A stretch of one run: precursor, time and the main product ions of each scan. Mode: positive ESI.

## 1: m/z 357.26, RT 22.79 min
m/z: 164.148 175.090 187.238 211.114 217.105 227.249 229.186 232.262 240.944 252.886 255.227 259.176 263.059 265.224 270.972 276.017 281.188 283.312 287.121 287.986 298.155 299.037 310.224 311.043 312.338 313.336 320.793 321.355 322.172 325.258 326.149 338.105 339.173 340.219 342.263 347.819
RA: 4 2 3 3 4 3 9 5 6 3 3 8 5 3 10 6 6 6 3 3 8 6 3 21 2 14 7 11 2 18 5 2 100 15 3 3

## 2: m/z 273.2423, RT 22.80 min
m/z: 121.033 133.138 136.961 146.993 153.106 158.888 170.938 174.158 185.123 186.179 189.083 193.138 197.015 199.103 211.196 212.183 213.267 217.162 227.165 228.070 229.198 231.190 236.898 241.248 245.189 255.038 255.772 256.294 258.043
RA: 3 2 4 5 5 3 3 3 3 3 6 2 2 5 8 3 4 6 8 5 8 7 8 3 9 100 8 6 2

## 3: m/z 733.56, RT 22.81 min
m/z: 271.280 275.727 317.060 362.362 381.083 402.000 416.821 439.250 455.417 460.811 465.365 470.058 476.423 557.533 581.397 605.311 634.320 635.262 653.866 662.285 669.374 690.000 695.420 697.716 698.300 700.780 705.011 715.229 716.500
RA: 23 43 20 23 6 5 56 13 7 52 16 45 53 21 44 100 64 74 30 51 42 51 61 78 73 41 87 86 7

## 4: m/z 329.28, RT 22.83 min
m/z: 100.084 113.998 130.050 156.042 157.962 199.994 207.182 229.276 241.269 245.124 251.058 256.009 269.112 271.314 283.180 285.344 287.149 293.152 297.011 301.006 311.031 312.193
RA: 3 38 100 70 13 23 2 2 4 2 2 3 17 2 5 2 75 7 4 7 29 5

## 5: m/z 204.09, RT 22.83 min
m/z: 125.983 137.989 143.996 148.056 162.153 167.924 176.096 185.992 189.009 204.090
RA: 12 1 1 1 2 7 1 17 19 100

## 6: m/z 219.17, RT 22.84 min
m/z: 109.095 121.074 122.897 135.135 137.132 149.086 161.048 163.188 169.086 173.132 175.117 177.034 178.095 191.175 201.121 202.164 203.073
RA: 4 6 3 8 5 14 5 12 2 5 7 9 4 4 12 3 100

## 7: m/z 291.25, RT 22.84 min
m/z: 121.149 133.006 151.081 161.110 165.002 169.061 173.176 177.102 181.188 189.027 195.163 202.954 205.142 213.213 215.975 217.253 218.170 219.073 223.194 229.269 235.059 245.067 246.134 247.269 249.243 250.269 255.257 256.264 262.055 263.183 270.807 272.197 273.140 274.024 275.074 276.101
RA: 4 4 51 4 5 5 3 2 3 6 4 6 4 3 3 6 5 3 5 9 4 21 4 4 54 4 6 6 5 11 4 3 100 22 5 3

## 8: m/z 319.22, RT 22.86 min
m/z: 124.911 132.996 158.813 162.109 163.158 165.137 173.024 176.172 215.037 215.937 219.076 221.955 229.237 233.146 234.146 235.056 241.001 243.100 247.218 248.209 250.923 255.248 257.167 259.066 260.269 261.254 263.124 265.043 273.205 275.007 276.293 277.041 283.331 291.224 301.177 302.074
RA: 2 4 2 3 4 3 6 4 4 5 2 2 9 4 3 6 3 3 5 6 3 17 4 8 4 3 5 3 35 6 6 3 14 10 100 3

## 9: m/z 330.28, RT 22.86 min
m/z: 99.931 114.054 115.116 130.082 131.152 135.009 150.075 155.990 157.102 157.906 159.075 174.042 199.787 200.854 203.913 212.147 230.037 233.156 248.017 252.944 254.218 256.051 266.120 269.071 270.051 271.157 284.185 285.108 286.243 287.209 288.220 289.847 302.213 303.200 312.116 313.041
RA: 5 45 13 100 77 5 5 57 51 8 6 3 16 20 2 5 3 3 4 3 5 3 4 4 18 9 8 9 4 17 38 5 3 3 45 26

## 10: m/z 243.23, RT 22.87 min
m/z: 94.997 111.059 123.155 171.039 173.073 179.142 182.989 187.075 189.075 197.053 199.227 200.158 201.077 207.077 210.887 215.111 225.060 226.000 229.016
RA: 4 6 3 3 3 3 47 4 3 3 5 5 6 10 15 5 100 8 4

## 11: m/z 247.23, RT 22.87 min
m/z: 80.941 88.960 100.923 106.919 111.047 124.018 159.155 161.938 163.160 167.980 171.019 173.205 177.194 179.017 184.844 187.077 188.014 189.128 191.195 193.150 201.099 202.156 203.097 204.091 205.039 206.017 215.252 219.233 229.085 229.966
RA: 2 7 2 38 3 11 3 3 5 3 3 3 11 3 5 20 6 11 2 2 19 6 10 5 18 5 2 13 100 12

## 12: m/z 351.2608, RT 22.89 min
m/z: 134.984 149.038 179.941 180.934 203.106 211.009 219.166 222.041 223.222 224.187 227.240 233.207 253.225 255.206 274.909 277.075 281.065 287.158 288.993 291.075 292.332 293.024 297.134 303.067 305.149 306.220 307.010 308.378 309.205 315.087 319.131 322.856 333.112 334.138 351.262
RA: 3 4 16 2 2 3 2 57 6 3 2 6 2 4 6 3 3 2 4 4 2 5 8 3 19 7 3 2 100 17 11 4 92 6 10

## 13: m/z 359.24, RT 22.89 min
m/z: 132.959 177.227 184.912 205.069 230.872 238.928 240.143 244.987 252.071 261.030 263.141 265.296 267.003 269.137 278.184 281.191 289.175 296.890 299.192 303.203 313.083 314.246 315.242 323.126 327.158 331.303 332.256 340.251 341.125 341.918
RA: 4 2 4 2 13 2 2 2 3 3 5 4 2 2 5 3 3 9 4 6 18 3 11 10 4 4 2 2 100 10

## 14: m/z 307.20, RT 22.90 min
m/z: 160.936 163.078 166.041 179.228 180.198 195.091 195.986 204.841 215.171 225.034 231.102 233.073 237.142 243.066 247.053 248.227 253.131 260.141 261.252 263.191 264.196 265.311 266.037 271.094 275.292 277.133 278.079 279.078 280.324 289.077 290.070 292.149
RA: 3 2 3 2 3 2 3 3 5 4 5 6 4 4 3 5 9 3 10 13 8 5 3 17 7 3 3 10 5 100 11 5

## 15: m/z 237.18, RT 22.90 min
m/z: 80.985 94.938 121.154 122.972 125.025 131.009 134.956 137.045 149.139 163.073 165.052 167.032 168.900 173.183 177.186 177.994 179.084 180.969 189.071 191.197 193.075 195.158 199.106 207.169 209.253 218.158 219.053 220.165 222.030
RA: 5 3 6 4 9 3 5 6 4 9 4 3 3 2 18 4 4 21 2 7 6 13 3 2 11 3 100 13 3

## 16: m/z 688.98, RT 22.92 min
m/z: 284.288 327.193 329.365 336.286 381.118 389.364 397.318 401.494 408.871 440.288 441.870 466.335 488.392 506.238 509.505 516.406 525.227 543.222 545.528 569.113 586.361 607.635 615.488 621.144 627.308 628.929 642.890 643.423 644.280 645.668 646.576 652.053 653.444 664.157 670.226 671.267
RA: 9 8 6 8 14 5 11 7 10 9 9 13 19 11 19 10 25 11 6 8 5 12 9 18 27 21 11 41 15 14 12 13 5 15 100 58

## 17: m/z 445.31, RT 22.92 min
m/z: 185.129 201.031 215.238 229.229 274.141 297.271 299.270 303.220 305.245 317.186 318.110 324.103 331.165 335.154 339.086 345.403 361.218 364.178 383.334 384.307 385.723 387.266 399.389 400.118 401.309 402.249 409.032 410.175 412.691 417.160 418.435 423.029 426.056 427.129 428.207 429.090
RA: 9 5 6 6 7 6 10 4 9 28 9 7 6 9 7 12 9 5 12 5 5 5 7 7 16 7 30 5 6 4 6 5 7 100 13 5

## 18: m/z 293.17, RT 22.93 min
m/z: 110.962 127.112 137.138 138.990 148.984 166.896 175.205 177.028 179.043 205.154 209.011 209.973 219.102 220.234 220.928 228.876 231.112 233.294 234.065 234.970 236.291 237.108 238.215 247.208 249.197 250.066 250.719 257.187 258.087 261.126 264.076 264.974 266.107 275.044 276.200
RA: 2 8 2 5 38 31 5 10 4 4 4 3 24 13 2 2 3 5 2 5 2 11 4 11 10 5 5 15 2 10 3 9 2 100 6

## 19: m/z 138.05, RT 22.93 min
m/z: 57.029 81.023 81.977 95.917 96.875 98.134 110.058 119.868 120.998
RA: 3 3 5 100 42 7 41 4 17

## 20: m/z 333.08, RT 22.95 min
m/z: 189.057 201.234 202.127 204.908 206.840 209.048 211.221 219.171 243.169 249.148 251.177 253.986 255.014 259.129 262.209 264.137 269.071 271.183 272.115 273.160 275.149 276.236 279.022 287.119 288.343 289.101 290.277 291.016 295.265 297.212 300.202 303.136 305.031 314.322 315.180 315.981
RA: 3 2 3 3 2 2 3 3 4 4 5 3 6 11 2 3 3 16 4 7 3 5 14 18 3 8 3 4 5 21 3 8 13 10 100 7

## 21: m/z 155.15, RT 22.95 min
m/z: 72.909 95.091 109.067 110.124 112.091 113.074 113.982 119.104 127.161 134.895 137.033
RA: 100 11 14 2 5 3 30 3 13 2 36

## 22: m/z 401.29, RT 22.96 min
m/z: 241.027 246.914 255.072 273.332 286.285 289.212 308.904 318.183 333.238 337.205 338.092 341.152 343.157 355.167 357.250 369.014 373.038 383.209 384.253 386.928 391.812
RA: 6 5 6 14 7 6 8 5 5 6 11 5 7 11 14 10 6 100 16 7 7

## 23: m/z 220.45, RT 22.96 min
m/z: 108.885 110.116 111.953 121.948 131.033 134.889 136.029 138.147 146.982 149.114 149.981 158.842 160.082 161.120 162.043 164.062 170.036 173.955 175.173 176.006 177.071 178.039 178.963 180.147 181.180 184.199 187.921 190.214 191.138 192.063 193.102 202.128 203.001 204.106 205.127 206.136
RA: 4 9 4 11 4 6 14 5 7 3 23 4 5 4 13 21 3 11 12 17 4 17 26 9 5 3 11 14 12 19 12 87 100 86 11 15

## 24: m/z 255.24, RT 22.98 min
m/z: 128.983 130.109 142.942 149.048 153.033 156.994 163.121 171.074 185.095 199.136 213.146 219.175 237.099
RA: 2 6 4 2 2 6 2 10 7 5 3 31 100

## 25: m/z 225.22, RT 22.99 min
m/z: 69.075 80.990 82.908 94.922 97.072 109.127 111.029 112.917 123.093 125.084 129.060 137.047 139.086 143.122 151.085 153.056 154.991 164.853 165.962 169.129 179.085 179.912 182.032 183.074 184.039 188.969 193.137 197.155 207.132 208.157
RA: 3 5 13 14 12 20 18 2 15 6 3 15 2 3 8 2 3 5 3 3 6 4 3 10 8 17 3 12 100 12

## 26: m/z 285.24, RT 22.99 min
m/z: 100.045 122.998 132.995 145.049 148.927 156.883 163.079 165.097 185.226 189.006 193.139 196.082 199.996 200.911 210.256 211.263 212.962 215.202 223.147 225.134 228.267 229.201 238.987 241.189 241.986 243.250 244.198 249.093 253.043 257.170 258.267 267.208 268.112 269.130 270.035 275.828
RA: 3 3 3 8 3 2 6 3 3 4 2 3 4 9 3 2 2 3 2 8 5 7 23 4 4 6 4 13 15 8 5 100 9 7 5 4

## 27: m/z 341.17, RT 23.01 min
m/z: 229.035 285.123 296.297 323.103
RA: 11 100 2 13

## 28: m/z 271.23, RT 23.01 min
m/z: 133.148 147.147 148.975 151.173 159.036 161.079 171.071 173.110 177.083 185.129 187.121 197.119 201.127 211.143 213.135 215.267 217.171 221.168 225.231 235.140 242.044 243.212 253.114 257.112
RA: 2 2 3 3 2 2 2 3 2 2 3 4 2 6 5 5 9 3 6 36 3 8 100 3

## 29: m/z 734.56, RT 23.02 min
m/z: 258.284 271.205 400.137 402.235 461.860 463.036 499.490 508.044 568.570 583.256 588.014 612.225 616.150 633.208 645.236 667.288 671.069 671.830 673.426 677.148 686.030 690.544 691.223 715.970 716.698
RA: 8 9 11 30 16 13 34 53 26 35 28 37 71 15 35 8 29 37 28 28 11 50 87 69 100

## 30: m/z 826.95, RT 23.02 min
m/z: 332.233 489.948 492.054 493.179 525.212 555.279 617.122 619.408 641.394 643.667 648.583 660.407 680.308 691.531 706.291 723.583 729.694 741.333 782.473 791.167 808.201 809.471
RA: 26 26 10 37 9 24 22 18 40 3 7 35 58 27 14 3 19 22 31 6 100 69

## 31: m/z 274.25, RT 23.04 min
m/z: 90.082 134.058 147.928 154.064 156.955 160.190 163.903 165.160 168.026 171.131 172.083 174.139 178.216 181.916 184.029 185.078 190.188 191.219 200.212 210.029 214.174 216.211 217.867 228.028 230.141 232.187 233.204 238.020 239.070 242.175 243.904 246.177 246.999 256.021 257.214 258.733
RA: 2 4 7 8 2 3 4 2 5 4 2 5 7 5 3 2 9 9 5 6 20 8 8 30 20 20 8 4 6 8 3 13 6 100 18 7

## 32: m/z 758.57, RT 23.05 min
m/z: 281.349 298.167 309.128 318.081 325.116 377.083 400.876 431.287 458.118 532.975 555.951 578.774 614.530 623.136 623.847 649.281 654.871 696.019 711.543 713.012 715.030 722.586 726.452 740.172 749.283
RA: 13 8 8 11 12 3 9 12 4 23 21 5 9 7 13 10 9 15 6 12 9 9 10 100 66

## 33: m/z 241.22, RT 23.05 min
m/z: 78.912 80.908 93.028 94.983 97.120 106.958 109.105 112.903 121.104 123.092 127.003 135.075 141.149 143.187 149.092 155.196 159.128 162.149 163.127 168.992 171.145 179.087 181.112 182.961 185.084 194.808 197.151 199.090 205.112 206.927 208.836 211.057 212.996 222.997 224.136 226.129
RA: 2 28 3 7 4 9 24 3 15 30 2 25 4 5 36 3 5 4 11 5 8 3 4 3 4 4 9 20 45 3 3 4 16 100 7 4

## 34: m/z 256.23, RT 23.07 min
m/z: 130.168 137.165 163.186 170.895 172.117 182.028 186.119 187.059 196.084 197.073 199.038 200.076 210.057 212.042 212.975 215.070 220.199 221.006 224.167 228.064 229.151 234.753 238.074 239.074 241.180 242.201 256.228
RA: 2 2 3 3 6 4 4 2 2 7 7 12 10 11 2 5 24 2 5 12 2 2 100 12 3 2 18

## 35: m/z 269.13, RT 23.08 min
m/z: 90.875 94.892 105.032 109.128 118.845 131.031 133.066 135.000 144.969 148.969 157.075 159.077 161.007 163.050 170.207 170.849 177.106 187.041 191.022 197.231 199.108 208.996 212.251 213.142 215.102 223.005 225.118 225.999 227.106 228.064 233.189 237.109 241.190 242.122 251.103 252.257
RA: 15 7 16 6 7 10 13 8 11 100 7 8 5 27 4 12 27 33 6 4 7 7 5 5 14 15 4 6 7 5 22 9 6 6 95 7

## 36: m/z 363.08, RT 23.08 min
m/z: 165.072 189.187 217.100 226.864 235.193 253.222 276.330 299.258 303.069 305.300 307.105 309.286 317.025 318.263 319.151 320.217 326.200 327.071 334.152 344.120 345.066
RA: 3 2 13 3 3 3 3 3 3 5 2 3 6 3 4 2 3 7 2 22 100

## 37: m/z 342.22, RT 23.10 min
m/z: 175.032 211.045 285.119 286.059 288.180 297.225 306.206 324.136
RA: 12 4 10 13 30 2 2 100

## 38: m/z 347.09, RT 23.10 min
m/z: 120.895 134.935 147.030 159.117 161.176 174.019 191.022 201.214 202.182 214.134 219.111 220.046 249.042 255.208 264.274 266.981 276.261 287.317 289.071 301.212 302.112 310.267 311.188 318.280 319.031 328.079 328.969 330.240
RA: 2 5 7 3 3 7 7 3 6 5 100 6 3 2 2 2 2 3 5 4 3 3 5 4 3 12 56 3

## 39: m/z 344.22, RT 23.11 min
m/z: 170.960 175.090 213.128 288.197 289.133 325.187 326.184
RA: 2 14 4 21 4 14 100

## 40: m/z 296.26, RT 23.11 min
m/z: 115.987 137.897 143.022 169.143 179.170 182.167 183.990 196.186 204.066 209.068 211.161 222.153 224.250 224.984 233.186 233.837 235.053 236.056 237.191 238.161 240.289 240.981 243.105 249.027 250.159 252.041 254.174 255.006 260.118 261.192 265.922 268.157 269.134 278.223 279.203 282.239
RA: 3 3 3 5 3 3 3 3 2 3 3 2 2 5 18 3 2 9 8 3 3 4 11 5 17 7 16 5 10 20 3 23 4 100 79 6

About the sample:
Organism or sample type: Spheciospongia vesparium
Instrument: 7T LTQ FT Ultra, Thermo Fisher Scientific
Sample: material: seawater dissolved organic matter extract; treatment: exhalent seawater; setting: near-shore hard bottom reef; method: reverse phase LC, positive ESI, FT-ICR
Dataset: MetaboLights MTBLS281 - GNPS Sponge exhalent seawater contains a unique chemical profile of dissolved organic matter
